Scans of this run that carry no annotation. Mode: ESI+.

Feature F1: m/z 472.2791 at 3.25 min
'120.0822': 39
'129.0652': 35
'132.1016': 28
'136.0741': 28
'143.0843': 28
'177.1036': 45
'201.1245': 51
'203.1394': 30
'205.1015': 21
'229.1601': 21
'243.1334': 21
'245.1897': 35
'260.1692': 24
'272.1634': 100
'279.1375': 25
'298.1794': 25
'298.6906': 22
'343.1971': 49
'398.9952': 21
'420.7467': 27
'446.8549': 23
'456.3303': 22

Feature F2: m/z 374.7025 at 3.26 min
'120.0847': 25
'126.0561': 29
'129.1037': 90
'132.1005': 23
'143.1196': 44
'154.0538': 27
'157.1341': 23
'172.0607': 28
'181.0632': 60
'199.0730': 44
'215.1461': 26
'217.0859': 58
'229.1598': 100
'243.1373': 36
'244.1341': 28
'290.1400': 22
'290.8987': 29
'328.1389': 22
'336.8830': 21
'354.2550': 24
'355.1471': 22
'355.1815': 30

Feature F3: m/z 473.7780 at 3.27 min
'120.0807': 38
'129.1051': 32
'143.0802': 39
'147.1107': 34
'173.1307': 34
'187.1477': 39
'199.1781': 31
'201.1268': 100
'203.1035': 51
'228.1409': 30
'229.1196': 79
'240.1327': 36
'246.1460': 36
'247.1308': 39
'272.1628': 55
'274.1745': 39
'276.1422': 45
'279.1356': 45
'302.1537': 30
'307.1106': 30
'343.2022': 29
'383.3692': 29

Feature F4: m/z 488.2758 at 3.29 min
'101.0742': 18
'120.0831': 18
'129.1044': 15
'132.1029': 18
'136.0784': 13
'156.1020': 14
'166.0882': 12
'197.1302': 24
'201.1259': 100
'202.1301': 27
'214.1292': 15
'215.1428': 20
'229.1210': 22
'242.1508': 43
'243.1336': 50
'244.1352': 11
'247.1311': 14
'284.0031': 10
'294.9234': 11
'346.6658': 11
'357.1790': 14
'364.0666': 10

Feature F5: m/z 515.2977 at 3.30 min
'102.0549': 44
'110.0711': 50
'136.0787': 67
'143.0857': 51
'186.1223': 78
'215.1418': 100
'229.1216': 60
'229.1593': 55
'243.1352': 67
'313.2000': 37
'329.1483': 40
'357.1818': 45
'385.3044': 34
'390.9779': 39
'397.1052': 34
'417.6824': 36
'425.2778': 34
'429.6848': 36
'458.2591': 48
'487.2699': 36
'496.6810': 34
'503.7627': 35

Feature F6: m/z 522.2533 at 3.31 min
'129.1022': 54
'130.0682': 95
'137.0795': 43
'187.1497': 61
'200.0687': 39
'243.1359': 53
'248.1611': 42
'260.1109': 41
'345.2025': 65
'351.1864': 40
'373.1961': 53
'391.1842': 60
'398.3197': 47
'421.2326': 40
'424.2162': 67
'439.1838': 41
'451.4931': 90
'459.2549': 40
'464.7363': 40
'480.4866': 55
'498.4948': 100
'504.2392': 44

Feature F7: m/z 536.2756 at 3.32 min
'120.0835': 72
'121.0874': 65
'129.1052': 100
'136.0770': 65
'147.1142': 50
'185.1673': 48
'201.0909': 97
'201.1288': 63
'317.1006': 46
'326.1718': 50
'354.1726': 68
'363.7498': 47
'377.2062': 46
'379.2033': 48
'400.9973': 52
'423.8836': 51
'427.2884': 46
'437.1841': 68
'439.2547': 48
'456.4035': 58
'477.2442': 53
'506.3479': 52

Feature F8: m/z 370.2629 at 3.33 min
'127.0873': 33
'129.1049': 100
'144.1064': 30
'172.1168': 30
'173.0738': 29
'193.9542': 28
'225.0729': 47
'226.1579': 42
'228.1407': 28
'229.1187': 29
'251.1040': 29
'251.9120': 32
'254.0963': 30
'299.9137': 32
'311.6789': 28
'317.2125': 32
'318.1503': 33
'318.1986': 29
'321.0807': 35
'346.6621': 32
'354.2580': 29
'364.2378': 40

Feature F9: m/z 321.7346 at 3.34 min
'129.1026': 28
'130.0657': 20
'130.0882': 29
'130.1102': 20
'143.1192': 100
'147.1136': 27
'176.0424': 17
'185.1618': 26
'199.1128': 17
'199.1822': 46
'205.9497': 19
'219.0792': 17
'229.0916': 17
'236.0783': 17
'241.0642': 19
'242.9063': 24
'253.0853': 25
'260.9209': 20
'261.8991': 18
'263.1277': 17
'264.8912': 17
'273.9020': 18

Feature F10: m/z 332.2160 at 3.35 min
'120.0818': 30
'129.1087': 26
'133.0872': 28
'136.0808': 30
'137.0749': 29
'146.0794': 25
'158.0910': 26
'160.0514': 25
'171.1157': 25
'235.1221': 100
'238.1377': 28
'260.9160': 29
'263.8772': 30
'281.8907': 28
'288.0961': 27
'299.9197': 25
'302.9223': 25
'303.0713': 25
'304.2400': 27
'306.1559': 40
'307.1646': 36
'312.9213': 35

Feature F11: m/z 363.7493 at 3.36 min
'120.0804': 77
'129.1039': 84
'130.1060': 53
'144.0826': 62
'155.0824': 52
'169.1009': 51
'183.1537': 52
'190.0960': 62
'224.9386': 54
'226.1368': 80
'228.1407': 57
'232.1198': 51
'248.1389': 52
'284.1287': 100
'292.9040': 54
'304.1637': 53
'320.8988': 68
'329.8952': 54
'336.8683': 51
'341.0564': 55
'342.6792': 53
'353.6747': 55

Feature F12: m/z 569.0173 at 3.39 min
'118.0892': 27
'120.0799': 22
'136.0786': 35
'159.0735': 22
'199.1841': 100
'215.1415': 88
'224.1245': 20
'227.1768': 81
'253.1213': 39
'296.2003': 29
'336.1711': 22
'340.2648': 29
'415.1198': 24
'437.2632': 22
'441.0877': 22
'458.8131': 27
'476.1839': 21
'502.8251': 23
'522.8186': 29
'563.3635': 22
'566.8591': 26
'567.3613': 25

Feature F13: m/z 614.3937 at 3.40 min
'120.0800': 29
'129.1054': 27
'136.0765': 41
'157.1329': 26
'185.1314': 24
'186.1251': 21
'187.0725': 34
'187.1114': 26
'242.1626': 26
'244.0911': 25
'254.1454': 24
'299.1672': 41
'313.1894': 100
'314.1938': 28
'341.1855': 24
'353.1796': 27
'370.2085': 37
'384.2315': 37
'385.2180': 24
'413.2486': 26
'430.2735': 23
'553.3423': 22

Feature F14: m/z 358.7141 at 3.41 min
'120.0802': 30
'153.0398': 20
'173.1299': 100
'180.9586': 20
'184.0694': 22
'185.1082': 32
'212.1419': 24
'224.8520': 20
'246.9960': 20
'252.9080': 20
'254.1670': 35
'263.1423': 24
'272.1907': 31
'293.0866': 21
'299.9068': 21
'300.0749': 23
'302.1538': 22
'304.0908': 21
'304.1706': 22
'308.8989': 20
'316.8927': 32
'349.1046': 20

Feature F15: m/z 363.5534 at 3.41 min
'120.0816': 100
'129.1034': 40
'136.0771': 30
'187.1250': 38
'196.0942': 29
'215.0836': 39
'244.9204': 28
'257.0951': 34
'269.9246': 34
'280.1859': 32
'280.8892': 28
'281.1695': 28
'291.0934': 29
'296.1393': 34
'304.1428': 30
'310.8608': 28
'320.9021': 37
'324.1584': 27
'332.8841': 28
'336.2223': 59
'342.6570': 34
'344.2098': 28

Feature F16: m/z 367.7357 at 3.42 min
'110.0741': 15
'120.0818': 20
'129.1033': 10
'132.1000': 12
'133.1079': 12
'138.0670': 13
'157.1338': 88
'166.0630': 14
'173.1311': 15
'181.1091': 17
'185.1317': 22
'207.1233': 30
'209.1077': 15
'230.1592': 14
'235.1209': 100
'237.0980': 12
'252.1458': 12
'283.1385': 11
'284.1226': 10
'306.1596': 22
'320.1328': 11
'350.1880': 20

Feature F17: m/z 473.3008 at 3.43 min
'110.0707': 37
'129.1028': 50
'143.1222': 49
'166.0614': 43
'199.1832': 39
'215.1429': 86
'231.1233': 55
'231.1724': 100
'235.1095': 45
'243.1371': 86
'253.1264': 39
'270.2026': 57
'342.2077': 41
'355.2371': 39
'362.1838': 42
'405.1127': 36
'409.9257': 36
'429.6765': 37
'452.2570': 37
'461.2669': 52
'466.9140': 37
'470.2269': 41

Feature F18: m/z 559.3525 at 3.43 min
'129.1020': 67
'130.0852': 41
'155.0901': 48
'158.1010': 40
'159.0885': 41
'160.0715': 40
'160.0992': 43
'173.1340': 59
'197.1344': 43
'201.1286': 100
'203.1092': 42
'212.1042': 57
'226.1221': 42
'270.1764': 49
'297.1598': 60
'346.1880': 42
'363.7839': 42
'376.1903': 48
'403.1283': 40
'415.1766': 47
'478.0445': 42
'478.9151': 42

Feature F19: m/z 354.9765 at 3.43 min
'120.0838': 82
'127.0867': 100
'129.1084': 84
'130.0625': 90
'157.0642': 54
'166.0862': 64
'183.1525': 54
'212.9357': 64
'216.2195': 65
'217.0865': 61
'231.1286': 72
'242.2027': 56
'249.9071': 54
'261.9313': 59
'284.1282': 78
'285.8676': 54
'291.7593': 54
'293.0900': 59
'294.8986': 67
'295.7604': 60
'306.1383': 56
'349.1567': 56

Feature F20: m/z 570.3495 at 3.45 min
'166.0903': 66
'200.1411': 75
'215.1422': 77
'219.1263': 64
'227.1454': 89
'228.1412': 85
'230.1652': 63
'233.1124': 61
'251.0977': 100
'273.1615': 73
'343.2136': 91
'357.6606': 71
'394.2628': 67
'439.1254': 71
'447.0977': 82
'451.4975': 73
'461.6695': 65
'476.5097': 69
'490.2442': 74
'523.7817': 72
'541.2651': 71
'542.6921': 61

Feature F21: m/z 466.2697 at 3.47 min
'120.0833': 77
'129.1034': 49
'175.0929': 50
'181.0952': 60
'182.0868': 89
'188.1555': 48
'195.0783': 52
'195.1117': 54
'237.1253': 48
'248.1025': 51
'265.1551': 100
'270.1208': 49
'281.1261': 61
'290.8999': 51
'321.6729': 48
'343.1509': 48
'369.2246': 64
'372.6705': 57
'382.2556': 49
'424.4123': 50
'444.2365': 48
'455.2350': 66

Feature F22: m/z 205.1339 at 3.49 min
'102.9677': 27
'114.9989': 41
'115.9506': 40
'128.0211': 56
'132.9748': 42
'133.0758': 41
'133.9819': 47
'134.9396': 70
'138.9570': 22
'146.0842': 18
'147.0166': 46
'153.0299': 29
'156.9595': 29
'161.9554': 17
'168.9203': 43
'171.9498': 64
'173.9271': 100
'187.1277': 34
'191.0081': 40
'192.9604': 47
'197.9407': 44

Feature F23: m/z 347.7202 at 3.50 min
'102.0448': 25
'110.0706': 36
'136.0762': 40
'166.0639': 23
'169.1092': 27
'207.1338': 26
'213.1634': 29
'223.1542': 23
'237.1375': 25
'240.1350': 26
'240.9499': 29
'251.1544': 100
'252.1575': 53
'258.9444': 24
'288.8939': 25
'302.6972': 28
'303.8687': 23
'306.7027': 44
'320.1328': 28
'333.9598': 32
'344.1754': 39
'344.1879': 42

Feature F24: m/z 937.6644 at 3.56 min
'187.1114': 26
'488.0566': 26
'510.2605': 33
'627.7659': 31
'702.3668': 29
'754.5637': 27
'781.3553': 40
'784.4458': 27
'816.1984': 30
'874.6401': 26
'878.8359': 40
'882.9174': 43
'894.3376': 27
'901.4163': 32
'910.1611': 34
'921.6590': 32
'921.7496': 35
'928.5718': 30
'934.0865': 27
'935.1756': 35
'935.6443': 28
'937.6702': 100

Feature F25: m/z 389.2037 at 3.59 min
'102.0569': 76
'129.0666': 64
'149.0245': 100
'158.0960': 67
'234.1528': 71
'271.0637': 63
'274.8878': 67
'290.9052': 68
'308.9024': 66
'310.2085': 65
'316.0827': 68
'316.1075': 67
'316.9538': 64
'320.3999': 74
'322.1335': 85
'327.8993': 75
'329.8807': 68
'340.3364': 70
'354.8864': 87
'358.1501': 71
'359.1300': 80
'371.1986': 73

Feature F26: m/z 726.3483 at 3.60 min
'129.1042': 26
'187.1141': 26
'190.0411': 29
'211.1401': 30
'348.1830': 26
'351.1267': 26
'397.2109': 31
'458.8387': 29
'474.2360': 28
'530.3198': 27
'543.8333': 26
'553.2908': 26
'610.3266': 26
'680.9915': 28
'700.7222': 26
'714.7164': 29
'714.9280': 30
'718.3484': 27
'721.3439': 38
'723.3850': 42
'724.7367': 26
'726.3386': 100

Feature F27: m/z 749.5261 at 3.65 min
'120.0764': 31
'130.0535': 25
'130.0693': 34
'187.1114': 27
'263.1503': 22
'385.2771': 21
'397.8948': 28
'399.2616': 22
'438.1959': 22
'438.2959': 22
'481.2437': 21
'591.4351': 56
'592.4355': 21
'669.7064': 25
'688.5219': 24
'693.0978': 26
'696.6768': 23
'697.4755': 24
'700.8855': 25
'701.4968': 30
'706.6772': 25
'749.5259': 100

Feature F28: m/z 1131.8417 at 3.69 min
'209.0832': 38
'268.0771': 30
'593.2784': 32
'854.1089': 33
'864.3704': 33
'883.1480': 36
'901.6433': 34
'948.5576': 31
'953.2278': 39
'953.7686': 30
'1027.9729': 37
'1046.5413': 41
'1076.0337': 43
'1085.2255': 32
'1115.0416': 36
'1122.2728': 30
'1123.8176': 34
'1124.8237': 30
'1128.8528': 38
'1129.1903': 36
'1130.1647': 34
'1131.8395': 100

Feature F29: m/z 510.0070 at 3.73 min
'130.0671': 32
'159.0936': 55
'209.0976': 33
'250.1683': 37
'261.1576': 66
'264.7022': 39
'268.1697': 100
'298.2264': 34
'308.1543': 33
'318.1383': 34
'336.0142': 38
'353.2672': 42
'373.1702': 35
'381.2549': 44
'389.2130': 33
'393.6624': 35
'400.0335': 40
'404.7563': 36
'421.1468': 37
'434.8445': 38
'446.5087': 40
'452.7882': 33

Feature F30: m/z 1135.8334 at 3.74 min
'366.1587': 49
'388.1811': 31
'413.2648': 38
'763.2535': 36
'803.3202': 30
'881.6642': 32
'908.7087': 45
'936.8439': 44
'979.3651': 33
'980.9539': 35
'1013.7104': 38
'1023.7595': 69
'1040.6715': 59
'1042.8169': 34
'1063.6981': 46
'1083.7247': 54
'1092.2520': 41
'1120.8973': 58
'1131.8086': 39
'1132.0790': 38
'1132.1587': 34
'1135.8280': 100

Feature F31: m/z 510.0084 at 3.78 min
'127.0883': 69
'129.1042': 49
'143.1191': 51
'166.0844': 53
'173.1288': 49
'197.9799': 48
'201.1315': 100
'240.1721': 51
'247.0961': 50
'268.1703': 65
'286.1167': 49
'353.2534': 79
'355.2708': 54
'356.2806': 58
'373.2009': 61
'381.2394': 50
'394.1680': 56
'433.4844': 53
'441.1755': 50
'455.2775': 53
'459.2737': 49
'486.2688': 52

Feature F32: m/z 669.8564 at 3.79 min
'161.0980': 16
'166.0844': 24
'170.0993': 17
'185.1294': 14
'187.1141': 16
'243.1638': 18
'255.1156': 14
'263.1431': 100
'397.7797': 14
'410.2119': 14
'421.7270': 14
'461.2505': 17
'485.1898': 15
'517.2117': 15
'540.3117': 16
'583.2961': 14
'587.3502': 19
'588.3539': 14
'592.7259': 14
'605.8116': 16
'617.2985': 14
'632.9525': 19

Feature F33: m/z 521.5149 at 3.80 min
'100.0184': 24
'148.0706': 24
'159.0979': 45
'185.1483': 23
'187.1495': 40
'243.1432': 53
'328.1552': 23
'355.3871': 26
'404.1999': 29
'411.2646': 31
'430.3286': 27
'433.4806': 24
'437.5338': 23
'442.4923': 100
'444.0059': 24
'449.2928': 28
'451.9967': 35
'480.9861': 28
'498.4980': 36
'498.6645': 26
'507.5057': 33
'516.4968': 24

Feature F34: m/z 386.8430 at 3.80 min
'107.0504': 56
'136.0757': 56
'159.0408': 53
'160.0815': 50
'178.0868': 89
'223.1104': 100
'242.1067': 57
'251.0960': 53
'277.0864': 58
'288.0286': 65
'305.7171': 51
'307.8295': 53
'312.8711': 50
'312.9099': 54
'317.0951': 64
'319.8053': 52
'321.8836': 50
'340.1244': 60
'341.8728': 51
'367.1739': 53
'369.2094': 55
'372.1391': 51

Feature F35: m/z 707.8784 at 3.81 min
'160.0917': 72
'246.1085': 73
'249.1212': 67
'283.1351': 67
'413.2352': 71
'471.2805': 82
'544.2928': 79
'574.3186': 70
'584.7919': 69
'593.2832': 74
'660.3657': 72
'681.9006': 77
'683.7780': 67
'692.8998': 75
'697.1024': 66
'699.5163': 83
'701.7182': 68
'702.1084': 67
'705.3817': 100
'705.8734': 67
'706.1219': 77
'706.3196': 74

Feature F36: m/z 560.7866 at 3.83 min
'120.0794': 89
'132.1052': 56
'136.0765': 58
'186.0838': 66
'263.0567': 59
'263.1455': 80
'329.1293': 55
'381.1613': 58
'387.8596': 55
'388.8982': 57
'398.1725': 100
'403.7199': 75
'422.1399': 70
'436.7473': 66
'443.3854': 71
'493.2408': 59
'498.5101': 93
'499.0034': 76
'517.4833': 69
'540.5292': 55
'551.2330': 92
'559.2715': 92

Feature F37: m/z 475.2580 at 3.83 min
'112.0768': 37
'113.0798': 36
'120.0821': 100
'129.1039': 71
'132.0816': 36
'134.0740': 36
'136.0709': 37
'137.0609': 40
'160.0942': 40
'184.1126': 36
'228.1413': 50
'236.0569': 43
'270.8867': 37
'274.9307': 42
'322.8412': 37
'362.1757': 50
'374.6980': 37
'376.8971': 43
'387.2093': 37
'391.3676': 37
'396.3481': 38
'475.2589': 68

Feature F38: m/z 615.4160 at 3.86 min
'102.0569': 22
'129.1049': 38
'217.1335': 22
'221.0632': 22
'243.1483': 22
'251.1093': 22
'261.2007': 23
'274.1129': 22
'329.1835': 23
'335.6750': 22
'346.2028': 26
'355.2071': 22
'356.2185': 37
'371.7721': 25
'387.6794': 22
'461.8192': 22
'518.2985': 27
'552.9023': 23
'569.6968': 26
'584.2530': 22
'591.2829': 22
'615.4114': 100

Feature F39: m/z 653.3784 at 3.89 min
'120.0821': 25
'181.0684': 27
'185.1355': 33
'201.1258': 24
'203.1415': 100
'263.1411': 27
'279.1363': 24
'308.2137': 23
'391.9663': 27
'413.2244': 26
'436.1943': 24
'462.3026': 23
'483.7311': 25
'488.2676': 25
'549.7714': 30
'567.2294': 26
'578.3176': 24
'586.3348': 25
'598.3062': 25
'649.0254': 31
'650.7301': 25
'651.8434': 53

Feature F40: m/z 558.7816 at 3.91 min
'102.0553': 31
'124.0841': 46
'132.0995': 53
'165.0550': 34
'209.1005': 31
'231.1748': 35
'265.1654': 32
'363.8940': 40
'385.1638': 34
'393.1966': 36
'413.2001': 30
'422.1930': 33
'438.2459': 33
'445.8277': 30
'458.1143': 35
'480.4756': 34
'492.1585': 33
'496.3928': 34
'496.4593': 31
'509.2540': 34
'523.7771': 33
'558.7841': 100

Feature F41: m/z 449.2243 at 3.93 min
'119.0528': 34
'120.0820': 81
'130.0640': 57
'132.0835': 56
'159.0914': 66
'169.1118': 34
'170.0592': 35
'209.1207': 35
'213.0937': 33
'217.1423': 34
'263.1441': 100
'263.9192': 43
'272.0344': 38
'302.1227': 44
'310.9460': 34
'319.3677': 44
'333.6761': 40
'341.2438': 33
'344.1212': 36
'351.8729': 41
'411.7410': 38
'418.3375': 40

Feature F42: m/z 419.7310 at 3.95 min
'105.0746': 57
'129.0974': 76
'201.1230': 60
'272.1822': 100
'290.1129': 58
'303.1198': 63
'314.8738': 54
'319.7056': 60
'325.3492': 56
'327.6507': 54
'329.9494': 55
'336.0470': 54
'337.3873': 69
'353.1583': 57
'353.6896': 58
'362.8887': 63
'364.3953': 56
'371.9179': 64
'373.3586': 54
'382.1778': 55
'398.2522': 57
'399.1901': 57

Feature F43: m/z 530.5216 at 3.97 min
'129.1087': 100
'183.0879': 55
'187.1459': 90
'215.1362': 95
'217.1041': 53
'246.1210': 60
'263.1567': 59
'272.1624': 57
'286.2850': 52
'299.2239': 52
'318.8522': 54
'368.8805': 61
'387.4600': 53
'399.2457': 64
'411.1556': 66
'426.8471': 55
'427.2213': 62
'452.3479': 53
'496.0958': 59
'500.4939': 56
'517.2886': 55
'519.5271': 62

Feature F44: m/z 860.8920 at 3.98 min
'136.0678': 47
'200.1814': 41
'258.1028': 46
'274.0924': 42
'310.2260': 43
'320.1506': 39
'345.1150': 38
'703.4326': 44
'742.7202': 37
'799.0784': 57
'811.5427': 41
'843.6891': 57
'848.0823': 44
'852.1500': 41
'852.7485': 47
'856.9613': 41
'857.9637': 46
'858.0103': 56
'858.0686': 52
'858.4138': 72
'859.1299': 46
'860.8916': 100

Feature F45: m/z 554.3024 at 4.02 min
'115.9699': 28
'120.0810': 68
'128.0503': 31
'165.1042': 90
'187.1386': 39
'229.1584': 46
'230.1633': 63
'259.1164': 40
'276.1375': 100
'297.1345': 34
'312.1393': 31
'327.1357': 29
'342.2335': 32
'382.8589': 34
'385.4256': 37
'418.1299': 29
'430.3575': 32
'441.8111': 33
'447.1987': 42
'468.7564': 31
'471.9763': 30
'531.2093': 31

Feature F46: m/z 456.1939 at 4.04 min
'130.0898': 45
'157.0639': 45
'158.0482': 47
'175.0957': 45
'294.8951': 45
'308.0915': 45
'319.1365': 44
'328.1411': 68
'333.6907': 53
'351.1565': 46
'360.6553': 49
'365.6501': 43
'369.1673': 45
'369.8674': 50
'377.6818': 79
'383.6577': 43
'403.9799': 52
'406.6612': 69
'407.1530': 75
'413.2717': 100
'425.8855': 56
'440.8119': 55

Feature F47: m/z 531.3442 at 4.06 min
'186.1028': 18
'187.1446': 100
'188.1501': 18
'215.1374': 17
'216.1425': 20
'233.1550': 29
'241.1415': 18
'284.1864': 20
'367.2464': 17
'373.3586': 17
'389.3269': 17
'390.1245': 22
'423.1505': 18
'431.9898': 18
'435.7414': 19
'438.3668': 19
'449.7696': 16
'456.2495': 23
'474.9016': 18
'480.5149': 19
'522.2888': 17
'528.8588': 20

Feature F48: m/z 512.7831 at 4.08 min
'123.0488': 33
'132.1018': 36
'159.1168': 100
'173.1576': 34
'187.0896': 33
'188.1064': 37
'264.0970': 34
'274.9802': 38
'284.2111': 36
'334.1890': 37
'336.4119': 45
'386.3443': 34
'397.7242': 40
'397.8393': 36
'399.3770': 37
'409.7283': 33
'414.3539': 36
'436.0863': 40
'455.7702': 43
'457.1351': 34
'466.1919': 35
'483.1141': 34

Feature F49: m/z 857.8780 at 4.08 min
'160.0514': 59
'168.0614': 68
'182.0875': 68
'244.1336': 75
'249.1180': 68
'366.1625': 80
'427.1309': 52
'498.0969': 61
'521.2614': 80
'558.2312': 74
'644.0237': 60
'650.2885': 72
'713.8482': 60
'714.9493': 58
'726.3932': 62
'731.4924': 68
'763.2150': 68
'795.1115': 52
'804.3585': 75
'845.6268': 67
'846.5356': 61
'857.8732': 100

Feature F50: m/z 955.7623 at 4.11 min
'147.0721': 69
'175.1115': 73
'275.0924': 61
'290.1502': 66
'293.1070': 71
'318.1951': 73
'338.2981': 67
'436.2110': 66
'494.3021': 67
'583.8153': 60
'654.8743': 60
'678.7290': 64
'742.8883': 74
'751.3998': 65
'785.1650': 100
'836.6456': 90
'869.7090': 65
'876.4775': 64
'913.1115': 62
'924.6461': 69
'947.8835': 81
'953.5720': 99

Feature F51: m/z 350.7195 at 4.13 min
'115.0886': 41
'170.0551': 45
'173.1314': 42
'192.9549': 41
'201.1265': 59
'215.9269': 45
'229.1198': 100
'246.0710': 45
'252.9254': 61
'264.8577': 50
'272.9970': 47
'277.8987': 46
'283.9092': 45
'291.8681': 47
'292.1402': 45
'303.0852': 45
'309.9211': 49
'323.2061': 44
'329.8916': 74
'338.2139': 43
'343.2099': 44
'346.8808': 43

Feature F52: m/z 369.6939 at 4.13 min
'118.0841': 30
'189.0164': 31
'224.1394': 32
'254.1185': 55
'260.9246': 35
'261.8605': 30
'262.9276': 33
'265.2432': 31
'265.9048': 31
'285.1950': 31
'289.1037': 35
'299.9060': 33
'309.9141': 33
'311.1609': 41
'312.6698': 38
'313.1810': 32
'313.6848': 30
'320.1079': 35
'320.1553': 100
'321.1596': 30
'347.6596': 32
'350.1801': 32

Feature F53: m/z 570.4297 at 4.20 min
'120.0865': 29
'185.1668': 53
'187.0842': 19
'188.1009': 18
'199.1831': 55
'200.1888': 32
'213.1613': 25
'215.1689': 21
'224.0977': 18
'227.1773': 100
'228.1825': 27
'318.6781': 19
'340.2609': 94
'341.2636': 19
'342.1526': 19
'398.8601': 19
'434.8072': 18
'436.6683': 19
'437.2341': 22
'510.7686': 22
'525.2205': 20
'556.2675': 18

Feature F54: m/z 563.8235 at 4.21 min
'118.0896': 65
'120.0837': 91
'136.0075': 59
'185.0949': 61
'225.1255': 59
'233.1610': 56
'311.1416': 60
'351.7087': 56
'352.1903': 55
'360.3304': 59
'367.1968': 56
'377.7166': 53
'388.9005': 100
'390.8992': 52
'432.9334': 58
'436.6850': 63
'443.0000': 59
'459.3206': 59
'489.1300': 72
'493.7492': 59
'500.1823': 55
'503.2715': 62

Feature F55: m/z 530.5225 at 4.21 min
'136.0632': 50
'157.1091': 50
'250.1746': 59
'270.1176': 67
'342.2151': 50
'345.3738': 51
'383.2095': 49
'417.1579': 52
'423.1873': 77
'439.4675': 56
'445.1514': 51
'446.7569': 54
'451.4299': 62
'451.4933': 54
'454.8467': 51
'482.9873': 59
'490.8525': 50
'496.7786': 53
'498.5005': 100
'499.5015': 50
'510.8676': 54
'528.7307': 50

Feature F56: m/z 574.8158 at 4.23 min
'120.0835': 96
'129.1012': 56
'159.0924': 100
'165.1061': 42
'166.0873': 83
'233.1063': 45
'279.1674': 42
'283.1686': 55
'293.6968': 44
'301.1357': 44
'351.1826': 48
'412.1732': 42
'440.7075': 60
'458.2293': 42
'459.2310': 48
'471.2133': 42
'485.2123': 77
'491.8936': 44
'500.2357': 47
'507.5040': 44
'511.2068': 42
'544.2388': 52

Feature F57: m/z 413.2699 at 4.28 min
'150.9591': 33
'258.9124': 35
'261.9893': 37
'269.9214': 49
'274.9021': 31
'283.0983': 33
'292.9082': 83
'294.8712': 32
'297.1174': 33
'313.2021': 34
'319.3890': 35
'327.8957': 39
'328.0255': 31
'331.2195': 31
'337.8517': 34
'338.9097': 43
'339.8997': 31
'341.2439': 31
'352.8701': 100
'354.9071': 41
'359.8696': 45
'370.8906': 96

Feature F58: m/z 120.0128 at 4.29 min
'59.8702': 5
'106.0664': 100
'116.9321': 46

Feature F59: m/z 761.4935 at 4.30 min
'120.0807': 34
'149.0627': 22
'150.0679': 20
'166.0875': 100
'167.0929': 45
'265.1492': 22
'279.1727': 34
'382.7188': 26
'408.1829': 22
'446.2859': 21
'471.3972': 23
'502.7844': 59
'503.3000': 31
'503.7819': 54
'504.3213': 23
'530.3336': 21
'530.8654': 21
'646.9382': 21
'648.7618': 21
'660.7238': 25
'713.6089': 28
'729.4914': 26

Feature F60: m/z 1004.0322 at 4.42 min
'199.1859': 46
'202.0838': 62
'223.1007': 57
'229.1627': 55
'231.1536': 44
'303.1441': 58
'318.1844': 44
'384.2777': 45
'388.1301': 52
'411.1920': 69
'546.7844': 48
'799.4329': 46
'838.7078': 44
'924.6583': 48
'931.7280': 49
'944.0137': 100
'945.0370': 62
'955.5089': 46
'984.2416': 46
'993.4726': 56
'997.2147': 54
'1001.5181': 49

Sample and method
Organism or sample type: Homo sapiens
Instrument: maXis
Study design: Longitudinal sputum samples from cystic fibrosis patients were profiled by untargeted LC-MS/MS to see how the sputum metabolome changes through pulmonary exacerbation, treatment and stable periods. The design also examines patient-to-patient variation, including one patient followed over several exacerbations.
Material: sputum
Method: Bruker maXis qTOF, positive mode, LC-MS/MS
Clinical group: cystic fibrosis
Extract: ethyl acetate then methanol
Project: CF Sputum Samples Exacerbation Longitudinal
